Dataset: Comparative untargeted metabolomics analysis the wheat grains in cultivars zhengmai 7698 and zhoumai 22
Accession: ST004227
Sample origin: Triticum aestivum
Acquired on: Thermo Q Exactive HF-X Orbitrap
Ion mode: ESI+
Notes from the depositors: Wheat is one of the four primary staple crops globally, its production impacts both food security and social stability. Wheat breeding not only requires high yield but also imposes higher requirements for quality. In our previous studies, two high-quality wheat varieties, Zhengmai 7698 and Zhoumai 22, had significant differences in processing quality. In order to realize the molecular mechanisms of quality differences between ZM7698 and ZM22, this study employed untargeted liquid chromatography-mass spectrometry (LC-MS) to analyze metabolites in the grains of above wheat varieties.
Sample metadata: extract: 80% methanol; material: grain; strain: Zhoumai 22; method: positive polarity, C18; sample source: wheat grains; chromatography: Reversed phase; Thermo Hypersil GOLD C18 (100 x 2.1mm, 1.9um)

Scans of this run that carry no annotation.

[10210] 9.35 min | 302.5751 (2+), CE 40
213.458 999
300.977 228
213.433 201

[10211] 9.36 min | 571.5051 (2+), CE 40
431.378 999
291.750 618
431.878 518
291.248 413
300.755 369
300.254 255
292.249 253
430.877 231
571.509 230
301.254 193
160.626 175
320.244 169
161.127 154
440.383 147
432.380 139
321.246 136
169.631 121
213.426 93

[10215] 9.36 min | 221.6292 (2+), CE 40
95.086 999
81.070 879
109.101 603
67.055 427
123.117 230
90.977 200
58.066 190
121.101 186
203.180 143
93.070 103
69.071 97
137.133 96
79.055 89
147.117 86
107.086 85
83.086 76
133.101 71
55.055 68

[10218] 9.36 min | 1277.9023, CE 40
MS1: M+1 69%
184.073 999
782.569 196
125.000 189
496.340 109
1277.905 87
98.985 46
104.107 31
783.578 29
300.962 15
185.077 14
198.089 10
497.343 10

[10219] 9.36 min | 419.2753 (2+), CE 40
279.647 999
280.149 280
157.538 250
148.532 180
184.074 172
129.525 129
279.154 105
104.107 100
90.977 83
319.194 76
112.991 73
138.530 71
86.097 66
350.894 63
240.099 62
270.641 56
131.002 47
337.204 42

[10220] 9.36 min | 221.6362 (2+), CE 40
95.086 999
81.070 832
109.101 583
67.055 436
123.117 241
90.977 214
58.066 194
203.179 172
121.101 170
137.133 105
93.070 104
69.071 102
79.055 100
107.086 93
147.117 85
83.086 78
133.101 78
55.055 70

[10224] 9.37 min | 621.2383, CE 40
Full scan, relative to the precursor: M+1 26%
553.251 999
461.204 883
198.974 880
300.973 139
124.938 123
554.253 53
341.178 40
461.130 36
462.208 33
198.995 32
575.226 30
567.739 25
164.929 22
315.036 21
383.019 20
76.094 20
151.126 18
93.122 17

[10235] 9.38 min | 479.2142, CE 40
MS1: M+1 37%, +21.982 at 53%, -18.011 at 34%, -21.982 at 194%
479.214 999
461.204 845
124.938 526
142.948 135
462.207 79
213.904 43
198.974 29
86.097 28
343.221 27
213.878 21
300.966 17
435.263 16
163.016 14
180.964 14
62.983 13
125.000 10
451.205 10
84.960 8

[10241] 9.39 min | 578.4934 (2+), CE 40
299.236 999
168.614 481
159.609 459
299.738 243
438.864 184
439.365 74
175.622 70
169.116 52
177.619 41
160.110 40
180.121 20
215.302 17
140.582 15
240.126 14
336.222 12
215.329 12
319.748 11
300.239 11

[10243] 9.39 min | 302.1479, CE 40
214.647 999

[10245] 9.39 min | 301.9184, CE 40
215.214 999

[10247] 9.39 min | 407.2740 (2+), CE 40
240.099 999
267.647 874
407.276 821
313.205 720
184.073 553
129.524 505
86.097 359
157.537 328
125.000 326
148.532 274
268.149 241
295.195 216
138.530 215
574.451 200
331.215 199
213.556 175
336.221 171
276.652 167

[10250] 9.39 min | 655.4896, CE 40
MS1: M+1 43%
655.491 999
300.980 33
319.226 25
300.931 17
104.107 13
375.253 13
121.101 12
437.205 11
93.070 10
81.071 9
86.097 9

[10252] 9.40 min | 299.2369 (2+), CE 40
299.236 999
159.609 635
168.614 635
169.116 101
160.110 100
175.622 76
55.055 56
177.620 38
69.071 35
56.966 34
180.123 27
214.283 27
240.127 27
140.583 26
214.259 22
238.111 18
184.064 14
226.111 14

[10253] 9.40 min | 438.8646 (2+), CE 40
299.237 999
168.614 581
159.609 558
299.739 331
319.194 121
169.116 82
160.111 82
337.205 76
175.622 69
393.231 51
177.619 32
300.240 23
69.070 20
217.916 20
240.127 19
140.583 19
438.864 16
302.246 14

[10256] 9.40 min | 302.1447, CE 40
213.764 999

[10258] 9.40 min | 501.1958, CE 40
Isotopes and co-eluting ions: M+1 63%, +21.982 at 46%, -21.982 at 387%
501.197 999
164.930 613
198.974 315
62.982 226
220.956 219
461.204 208
214.212 78
238.967 55
124.938 47
90.977 46
148.935 45
303.248 29
86.097 27
300.963 22
220.935 22
325.211 18
119.008 17
163.016 12

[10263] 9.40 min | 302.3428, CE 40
215.792 999
215.765 411

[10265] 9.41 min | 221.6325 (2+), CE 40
95.086 999
81.070 856
109.102 546
90.977 507
67.055 401
58.066 338
123.117 255
121.101 163
203.179 141
93.070 113
137.133 109
107.086 105
69.071 103
79.055 90
147.117 85
83.086 81
133.101 77
96.089 70

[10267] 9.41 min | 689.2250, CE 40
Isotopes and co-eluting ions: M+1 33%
553.252 999
198.975 927
461.204 892
213.856 519
213.882 283
300.980 141
124.938 124
554.250 106
300.939 88
462.204 67
319.196 67
502.327 55
164.929 44
114.146 43

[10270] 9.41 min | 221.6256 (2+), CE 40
95.086 999
81.070 827
109.102 596
90.977 473
67.055 411
58.066 317
123.117 239
121.101 175
203.180 161
93.070 107
69.071 105
137.133 99
79.055 91
133.101 87
83.086 86
107.086 84
147.117 83
55.055 72

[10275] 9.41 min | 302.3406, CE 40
214.233 999

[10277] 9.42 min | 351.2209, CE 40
319.193 999
337.203 658
56.966 170
320.198 109
338.207 70
110.976 55
71.953 38
324.221 36
128.986 34
97.968 31
84.960 27
323.245 20
239.095 18
171.033 14
90.977 13
72.960 13
143.002 12
335.211 12

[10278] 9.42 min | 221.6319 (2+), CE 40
95.086 999
81.070 902
109.102 567
90.977 557
58.066 451
67.055 405
123.117 243
121.101 184
203.180 145
69.071 125
137.133 108
93.070 103
133.101 94
79.055 94
107.086 92
147.117 84
83.086 80
300.968 79

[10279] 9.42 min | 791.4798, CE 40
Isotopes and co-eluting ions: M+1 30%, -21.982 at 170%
198.975 999
791.480 496
124.938 89
216.985 62
176.993 62
461.205 34
300.979 29
437.202 26
195.003 25
301.211 22
86.097 17
535.243 17
325.211 15
142.948 15
67.055 14
199.978 12
184.073 12
81.070 11

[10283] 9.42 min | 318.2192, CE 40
56.965 999
128.002 377
316.194 347
109.991 290
71.952 234
110.976 233
96.984 233
238.111 197
128.986 181
184.064 129
142.018 125
240.127 122
97.968 119
146.013 117
170.049 112
114.994 102
224.095 101
216.938 85

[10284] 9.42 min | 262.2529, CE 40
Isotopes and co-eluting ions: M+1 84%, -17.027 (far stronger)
81.070 999
95.086 966
67.055 743
109.101 551
245.227 321
123.117 275
93.070 207
79.055 170
121.101 155
107.086 147
133.101 144
69.071 131
137.133 131
262.253 119
91.055 117
119.086 116
147.117 113
105.070 110

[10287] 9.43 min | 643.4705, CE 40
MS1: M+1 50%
364.216 999
336.221 618
318.211 390
84.960 114
300.983 112
300.941 90
316.192 89
334.206 77
365.218 61
337.223 55
461.203 53
638.535 41
569.388 41
480.440 35
60.082 33
151.880 32

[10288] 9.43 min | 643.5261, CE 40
643.526 999
364.216 522
336.221 326
213.802 244
318.210 198
300.963 80
84.960 68
213.777 51
365.218 38
316.197 38
334.206 37
461.205 27
238.112 25
337.227 22
93.993 22
309.189 18
432.256 16
56.918 16

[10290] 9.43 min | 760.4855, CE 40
184.073 999
86.097 212
125.000 168
60.082 35
71.074 19
167.980 17
98.985 16
124.938 16
104.107 15
300.976 10

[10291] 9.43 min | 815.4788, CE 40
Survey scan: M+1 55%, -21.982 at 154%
198.975 999
815.481 655
461.204 532
184.074 173
124.938 140
300.973 129
325.210 40
711.353 40
198.996 39
86.097 38
125.000 34
216.986 31
176.993 30
142.948 26
198.953 26
492.237 25
449.215 24
144.834 23

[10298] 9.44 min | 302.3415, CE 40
216.066 999
216.029 464
215.994 281

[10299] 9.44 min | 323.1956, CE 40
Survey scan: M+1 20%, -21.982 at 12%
323.195 999
213.815 22
213.841 14
300.983 5

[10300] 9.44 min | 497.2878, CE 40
184.073 999
497.285 310
185.077 267
86.097 182
125.000 177
87.100 52
60.082 40
104.107 30
437.203 22
126.003 19
479.332 18
98.985 18
313.274 14
410.296 11
71.074 11

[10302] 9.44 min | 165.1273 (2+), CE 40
81.070 999
95.086 874
165.127 767
67.055 671
119.019 557
109.101 525
147.117 274
123.117 154
68.983 128
104.964 128
101.009 111
137.030 108
105.070 104
86.993 101
121.101 101
119.086 91
79.055 84
93.070 66

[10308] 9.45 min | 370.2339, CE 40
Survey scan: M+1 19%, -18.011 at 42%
302.246 999
90.977 793
73.047 133
91.058 117
285.011 102
355.071 91
303.249 67
107.053 65
268.978 60
300.972 54
338.279 51
214.983 36
55.055 35
95.086 33
81.070 32
69.071 30
215.024 29
67.055 24

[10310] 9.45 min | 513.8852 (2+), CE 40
374.258 999
374.759 363
319.194 242
131.002 161
337.205 148
149.012 131
197.119 124
81.071 84
95.086 63
377.267 35
216.097 29
336.747 29
109.102 28
320.198 28
93.070 26
375.260 25
411.199 20
123.117 20

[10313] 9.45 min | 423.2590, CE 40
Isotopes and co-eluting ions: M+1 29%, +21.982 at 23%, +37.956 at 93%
161.029 999
321.228 760
133.035 423
303.217 276
423.258 236
377.254 195
339.238 120
335.244 76
322.230 74
214.101 59
151.045 56
162.031 55
131.019 52
115.024 51
103.024 50
85.014 36
179.040 36
304.220 29

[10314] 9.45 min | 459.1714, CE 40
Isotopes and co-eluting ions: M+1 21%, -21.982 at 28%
323.196 999
146.982 202
90.977 118
313.274 91
324.199 85
57.071 48
391.183 46
214.085 36
71.086 28
95.086 24
85.102 17
81.070 16
57.034 13
67.055 12
109.101 12
83.086 11

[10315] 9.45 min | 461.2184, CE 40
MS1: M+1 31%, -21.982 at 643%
387.182 999
198.989 428
388.185 70
124.938 59
325.202 54
166.963 46
415.212 37
97.027 35
359.030 27
429.090 26
73.047 23
323.195 21
319.194 18
146.982 16
180.979 15
91.058 15
184.974 13
300.973 13

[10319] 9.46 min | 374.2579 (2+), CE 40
374.257 999
319.194 340
131.002 275
337.205 177
149.012 160
197.119 145
81.070 137
67.055 117
95.086 103
56.966 75
243.143 59
320.198 57
69.071 50
109.101 44
55.055 41
93.070 33
79.055 32
338.209 30

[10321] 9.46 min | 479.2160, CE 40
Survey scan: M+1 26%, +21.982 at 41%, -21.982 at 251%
479.214 999
461.203 840
124.935 469
142.945 136
213.764 90
462.207 59
198.975 28
435.262 20
300.982 16
86.095 14
180.962 10
359.148 9
317.177 9
163.014 8
406.224 8

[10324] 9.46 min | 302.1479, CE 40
59.896 999
269.809 829
183.226 809

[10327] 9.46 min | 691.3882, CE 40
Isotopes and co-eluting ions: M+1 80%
323.195 999
691.388 128
623.400 118
324.196 46
300.969 38
529.332 33
391.182 31
184.073 20
624.408 17
374.258 14
90.977 12
348.689 12
350.834 11

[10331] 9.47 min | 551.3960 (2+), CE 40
374.258 999
374.759 328
319.194 252
131.002 170
337.205 139
197.119 112
149.012 95
81.070 75
95.086 66
320.198 27
109.101 26
93.071 21
300.968 19
263.237 19
79.055 18
375.262 17
197.621 17
112.991 16

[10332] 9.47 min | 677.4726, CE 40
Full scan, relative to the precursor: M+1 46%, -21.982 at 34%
323.196 999
677.467 162
300.978 124
603.422 55
324.200 46
377.270 32
367.750 29
91.891 23

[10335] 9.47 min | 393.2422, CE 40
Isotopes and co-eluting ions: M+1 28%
319.194 999
337.205 694
56.966 162
351.220 68
320.198 48
110.975 45
338.208 37
214.751 36
128.986 35
71.952 35
97.968 22
239.095 22
360.221 21
325.202 18
98.975 17
300.958 14
321.209 13
72.960 13

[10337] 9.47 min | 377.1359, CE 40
300.950 999

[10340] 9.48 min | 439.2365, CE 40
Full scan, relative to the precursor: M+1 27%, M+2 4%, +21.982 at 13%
319.194 999
337.205 595
393.231 244
56.965 120
320.198 88
338.209 48
351.221 39
110.976 37
300.957 24
71.952 22
97.968 22
128.986 21
394.235 20
98.976 16
112.991 15
131.002 15
239.096 14
360.223 13

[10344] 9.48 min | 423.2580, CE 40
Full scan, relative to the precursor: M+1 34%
161.029 999
321.228 744
133.035 441
303.217 263
423.258 224
377.254 186
339.238 120
322.230 87
335.243 80
213.992 53
151.045 51
103.024 48
162.031 47
131.019 44
115.024 43
85.014 42
143.019 31
179.040 30

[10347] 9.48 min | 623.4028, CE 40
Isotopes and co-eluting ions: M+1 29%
323.196 999
324.199 42
300.967 31
320.198 16
321.199 16
338.209 13
319.194 12
339.210 12

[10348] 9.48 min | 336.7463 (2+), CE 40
81.070 999
95.086 976
67.055 723
109.102 502
69.071 454
55.055 380
83.086 302
57.034 291
263.237 267
93.070 261
123.117 227
97.102 185
121.101 183
107.086 167
79.055 162
245.226 161
133.101 147
214.657 141

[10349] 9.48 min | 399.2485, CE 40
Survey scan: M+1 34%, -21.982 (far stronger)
325.211 999
137.018 529
399.247 358
104.993 80
326.215 52
339.220 45
86.097 32
321.209 28
62.982 28
319.194 23
64.978 22
56.965 16
262.922 16
337.205 13
194.935 12
125.000 11
109.065 11
163.016 11

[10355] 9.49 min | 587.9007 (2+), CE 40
319.194 999
502.329 916
337.205 758
86.097 303
410.762 246
503.333 148
163.015 130
320.198 118
125.000 111
338.209 97
213.379 82
351.221 81
411.264 69
443.255 54
184.073 50
519.326 37
270.641 37
180.957 32

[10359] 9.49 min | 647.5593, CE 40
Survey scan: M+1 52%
647.565 999
300.966 65
71.953 28
57.071 25
71.948 20
226.069 16
326.132 16
158.136 14
612.577 14
289.778 14
121.018 14
406.916 13
95.049 13

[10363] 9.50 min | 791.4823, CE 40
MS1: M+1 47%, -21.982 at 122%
198.974 999
791.480 448
124.938 87
176.993 61
216.984 57
300.965 43
461.202 38
214.928 36
214.948 29
437.204 29
184.073 26
325.212 23
214.908 23
301.210 20
86.096 18
142.948 16
87.944 15
81.070 13

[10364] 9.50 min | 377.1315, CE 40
214.233 999
300.949 206
300.992 124

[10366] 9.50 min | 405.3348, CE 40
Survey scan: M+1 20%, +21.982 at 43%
405.337 999
300.975 62
200.952 56
64.978 56
332.172 40
56.966 19
284.065 19
175.987 15
228.249 15
114.144 14
284.794 14

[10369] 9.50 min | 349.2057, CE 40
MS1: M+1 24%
317.179 999
335.190 175
179.143 96
318.181 93
56.965 78
110.976 50
336.227 30
321.246 27
128.986 26
97.967 22
123.081 21
214.749 19
71.951 17
171.033 15
227.095 14
56.968 14
143.001 12
109.064 10

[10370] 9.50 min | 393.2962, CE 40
319.194 999
337.205 695
393.298 361
56.966 180
320.198 95
351.221 64
338.209 62
110.976 48
128.986 33
71.953 33
217.082 29
97.968 26
98.976 23
325.203 22
360.221 18
239.095 16
171.034 13
321.211 13

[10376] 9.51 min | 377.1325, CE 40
300.943 999
300.987 767

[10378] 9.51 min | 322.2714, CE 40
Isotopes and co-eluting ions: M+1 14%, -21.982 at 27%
322.272 999
300.955 20

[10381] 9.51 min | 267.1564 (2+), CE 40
267.156 999
83.086 251
69.071 207
97.102 206
251.237 204
233.226 203
57.071 157
81.070 138
95.086 135
55.055 103
71.086 97
285.174 93
100.076 86
135.117 83
111.117 82
149.133 75
114.092 70
300.980 70

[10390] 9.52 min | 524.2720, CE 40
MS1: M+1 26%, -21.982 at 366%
463.219 999
524.272 901
167.980 369
124.938 313
184.073 166
62.982 77
185.077 68
185.990 55
86.097 47
464.223 42
186.078 42
142.948 39
125.000 32
180.965 16
300.969 16
481.228 15
198.976 12
104.108 12

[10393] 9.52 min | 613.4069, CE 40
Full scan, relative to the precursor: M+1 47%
613.404 999
545.338 44
146.982 41
300.952 33
90.977 31
409.158 23
95.086 21
79.055 20
273.181 17
93.070 15
545.991 15
111.856 15
109.101 14
301.007 13

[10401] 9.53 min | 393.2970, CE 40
319.194 999
337.205 702
393.298 597
56.966 183
320.198 95
351.221 91
338.208 83
110.976 54
71.953 39
360.221 35
128.986 29
97.968 25
98.976 24
325.203 22
239.096 19
300.962 15
221.086 13
171.033 13

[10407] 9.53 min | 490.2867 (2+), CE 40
490.286 999
350.167 633
319.194 398
337.205 271
350.668 174
98.976 89
170.997 68
158.996 68
85.029 65
81.070 65
95.086 61
97.029 58
320.198 57
110.976 55
73.029 48
219.052 45
91.039 45
338.207 43

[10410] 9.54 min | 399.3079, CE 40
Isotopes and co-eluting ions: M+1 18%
399.308 999
325.211 246
137.019 129
339.220 76
86.097 50
321.210 49
262.923 32
64.978 32
56.966 25
326.215 25
300.977 22
319.196 21
194.935 19
104.993 18
163.015 18
125.000 18
337.205 14
71.074 11

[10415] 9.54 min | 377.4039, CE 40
214.926 999
214.890 446
300.955 403
214.965 257

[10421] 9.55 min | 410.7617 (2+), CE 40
319.194 999
337.205 679
502.329 667
86.097 421
503.332 175
320.198 153
125.000 147
163.015 130
338.209 102
351.221 81
81.071 70
71.074 70
83.086 65
184.074 63
504.344 60
67.055 56
95.086 53
180.958 46

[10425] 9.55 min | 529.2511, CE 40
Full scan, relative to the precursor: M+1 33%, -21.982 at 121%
198.974 999
529.252 757
124.938 131
461.219 89
437.204 79
216.985 75
104.107 68
387.182 41
142.948 35
90.977 24
455.164 22
300.948 22
325.210 18
86.096 14
427.173 11

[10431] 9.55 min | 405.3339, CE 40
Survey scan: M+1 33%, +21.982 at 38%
405.336 999
300.946 59
64.978 59
200.954 48
373.267 43
117.069 16
56.965 15
68.895 15
73.918 13

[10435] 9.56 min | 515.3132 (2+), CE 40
104.107 999
515.314 702
86.097 176
180.957 87
485.776 85
478.328 76
198.968 70
184.074 61
926.519 56
162.947 42
125.000 34
105.111 31
486.278 29
136.931 29
449.198 27
313.273 27
154.941 24
300.964 23

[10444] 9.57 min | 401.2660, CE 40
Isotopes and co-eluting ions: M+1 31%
401.265 999
123.044 17
300.968 11
184.074 8
268.150 8
369.239 8
86.097 8
104.107 7
233.153 6
137.060 6
56.966 6
112.991 5
